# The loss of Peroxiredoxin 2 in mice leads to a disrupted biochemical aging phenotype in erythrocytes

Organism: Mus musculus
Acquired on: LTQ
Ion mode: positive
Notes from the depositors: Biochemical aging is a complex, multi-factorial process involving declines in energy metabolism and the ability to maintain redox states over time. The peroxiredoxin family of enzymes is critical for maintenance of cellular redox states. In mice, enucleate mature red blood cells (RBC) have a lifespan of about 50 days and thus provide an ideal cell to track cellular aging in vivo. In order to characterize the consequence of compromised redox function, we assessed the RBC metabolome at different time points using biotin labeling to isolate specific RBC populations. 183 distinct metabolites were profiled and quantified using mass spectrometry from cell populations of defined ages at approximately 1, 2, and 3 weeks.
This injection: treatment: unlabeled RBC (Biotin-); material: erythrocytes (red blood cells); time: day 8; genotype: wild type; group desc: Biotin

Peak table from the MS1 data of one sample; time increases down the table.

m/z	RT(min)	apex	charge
737.7	5.67	3.1e4	-
648.5	5.67	2.2e4	-
326.4	5.67	2.1e4	-
494.3	5.67	2.0e4	-
388.2	5.67	1.8e4	-
178.2	5.67	1.6e4	-
381.4	5.67	1.3e4	-
333.2	5.67	1.2e4	-
492.3	5.67	6.3e4	-
678.5	5.67	5.3e4	1
663.1	5.67	4.7e4	-
392.1	5.67	4.3e4	-
739.9	5.67	3.2e4	-
337.2	5.67	3.1e4	-
390.5	5.67	2.9e4	-
323.2	5.67	2.7e4	-
433.4	5.67	2.6e4	-
479.3	5.67	2.4e4	-
271.2	5.67	2.3e4	-
343.3	5.67	2.3e4	-
737.3	5.67	2.2e4	-
297.3	5.67	2.1e4	-
365.9	5.67	2.0e4	-
444.3	5.67	1.8e4	-
673.8	5.67	1.6e4	-
227.1	5.67	1.4e4	-
291.2	5.67	1.4e4	-
305.2	5.67	1.4e4	-
586.4	5.67	1.3e4	-
262.2	5.67	1.2e4	-
579.7	5.67	1.2e4	-
263.2	5.67	9.3e3	-
282.3	5.68	6.3e4	-
435.6	5.68	5.8e4	1
434.3	5.68	3.4e4	-
363.1	5.68	3.1e4	-
283.3	5.68	3.1e4	-
339.3	5.68	2.9e4	-
304.2	5.68	2.8e4	-
378.4	5.68	2.6e4	-
425.4	5.68	2.5e4	-
423.3	5.68	2.5e4	-
114.2	5.68	2.1e4	-
327.3	5.68	2.1e4	-
168.2	5.68	1.9e4	-
335.3	5.68	1.9e4	-
558.4	5.68	1.9e4	-
451.1	5.68	1.8e4	-
322.4	5.68	1.8e4	-
515.5	5.68	1.8e4	1
179.2	5.68	1.6e4	-
911.8	5.68	1.3e4	-
189.2	5.68	1.3e4	-
225.2	5.68	1.2e4	-
238.2	5.68	1.1e4	-
574.5	5.68	1.1e4	-
289.2	5.68	1.1e4	-
220.2	5.68	1.1e4	-
617.5	5.68	9.3e3	-
728.4	5.69	7.1e4	-
413.3	5.69	5.5e4	-
846.5	5.69	4.8e4	1
307.1	5.69	4.8e4	-
361.3	5.69	4.7e4	-
508.4	5.69	4.1e4	-
346.1	5.69	3.3e4	-
372.1	5.69	3.0e4	-
759.4	5.69	3.0e4	-
700.5	5.69	2.6e4	-
180.1	5.69	2.6e4	-
826.6	5.69	2.5e4	-
636.3	5.69	2.5e4	-
182.2	5.69	2.4e4	-
351.3	5.69	2.3e4	-
316.2	5.69	2.3e4	-
680.3	5.69	2.2e4	-
610.2	5.69	2.1e4	-
373.3	5.69	2.1e4	-
404.6	5.69	2.1e4	-
825.5	5.69	2.1e4	-
301.3	5.69	2.0e4	-
422.2	5.69	2.0e4	-
255.2	5.69	2.0e4	-
287.2	5.69	2.0e4	-
873.3	5.69	2.0e4	-
374.2	5.69	2.0e4	-
347.3	5.69	1.9e4	-
514.3	5.69	1.8e4	-
880.5	5.69	1.7e4	-
364.2	5.69	1.5e4	-
292.2	5.69	1.4e4	-
348.3	5.69	1.3e4	-
912.4	5.69	1.3e4	-
517.4	5.69	1.3e4	-
577.4	5.69	1.2e4	-
536.3	5.69	1.1e4	-
608.4	5.69	1.1e4	-
264.1	5.69	1.1e4	-
626.4	5.69	1.1e4	-
552.6	5.69	1.1e4	-
565.6	5.69	1.0e4	-
442.3	5.70	6.2e4	-
721.6	5.70	5.1e4	-
490.2	5.70	4.5e4	-
530.4	5.70	4.3e4	1
722.6	5.70	4.2e4	-
670.7	5.70	4.1e4	-
698.4	5.70	4.1e4	-
663.6	5.70	4.0e4	-
848.5	5.70	3.8e4	1
491.3	5.70	3.2e4	-
662.4	5.70	3.2e4	-
850.5	5.70	3.1e4	-
512.3	5.70	2.8e4	1
622.5	5.70	2.7e4	-
870.5	5.70	2.6e4	-
427.3	5.70	2.5e4	-
447.3	5.70	2.3e4	-
493.5	5.70	2.3e4	-
341.3	5.70	2.2e4	-
877.5	5.70	2.2e4	-
867.6	5.70	2.1e4	-
852.6	5.70	2.0e4	-
572.3	5.70	2.0e4	-
460.3	5.70	1.9e4	-
268.2	5.70	1.7e4	-
159.2	5.70	1.7e4	-
241.2	5.70	1.5e4	-
635.5	5.70	1.4e4	-
660.2	5.70	1.4e4	-
638.8	5.70	1.2e4	-
923.9	5.70	1.0e4	-
738.6	5.70	1.0e4	-
187.4	5.70	9.4e3	-
768.5	5.70	5.0e4	1
858.5	5.70	4.0e4	-
487.4	5.70	3.8e4	-
748.3	5.70	3.7e4	1
775.6	5.70	3.3e4	-
878.4	5.70	3.1e4	1
715.8	5.70	3.0e4	-
644.3	5.70	2.8e4	-
321.2	5.70	2.0e4	-
893.3	5.70	2.0e4	-
495.1	5.70	1.9e4	-
623.5	5.70	1.8e4	-
909.5	5.70	1.8e4	-
645.6	5.70	1.4e4	-
613.6	5.70	1.3e4	-
915.2	5.70	1.1e4	-
228.3	5.70	7.9e3	-
772.5	5.71	6.1e4	1
860.5	5.71	5.0e4	1
686.6	5.71	3.2e4	-
746.5	5.71	3.1e4	1
511.4	5.71	3.0e4	-
467.3	5.71	2.4e4	-
744.6	5.71	2.4e4	-
778.0	5.71	2.4e4	-
694.4	5.71	2.2e4	-
580.3	5.71	2.1e4	1
888.3	5.71	2.0e4	-
876.3	5.71	1.9e4	-
352.3	5.71	1.7e4	-
742.7	5.71	1.5e4	-
486.4	5.71	1.3e4	-
786.5	5.71	6.4e4	1
926.1	5.71	3.4e4	-
803.6	5.71	2.7e4	-
778.5	5.71	2.6e4	1
603.6	5.71	2.2e4	-
488.3	5.71	2.1e4	-
695.5	5.71	1.8e4	-
642.6	5.71	1.4e4	-
891.5	5.71	1.4e4	-
430.5	5.71	1.2e4	-
607.2	5.71	1.2e4	-
666.5	5.71	1.0e4	-
914.0	5.71	8.8e3	-
836.5	5.72	6.5e4	-
770.5	5.72	6.2e4	1
384.3	5.72	5.9e4	-
463.5	5.72	5.3e4	-
497.6	5.72	3.8e4	-
464.5	5.72	3.0e4	-
872.5	5.72	3.0e4	-
864.6	5.72	3.0e4	-
760.5	5.72	2.7e4	-
861.4	5.72	2.7e4	-
869.7	5.72	2.7e4	-
507.5	5.72	2.3e4	-
502.7	5.72	2.0e4	-
561.4	5.72	1.8e4	-
604.4	5.72	1.7e4	-
310.4	5.72	1.5e4	-
625.4	5.72	1.2e4	-
901.4	5.72	1.2e4	-
927.7	5.72	1.2e4	-
379.4	5.73	3.9e4	-
862.5	5.73	3.8e4	-
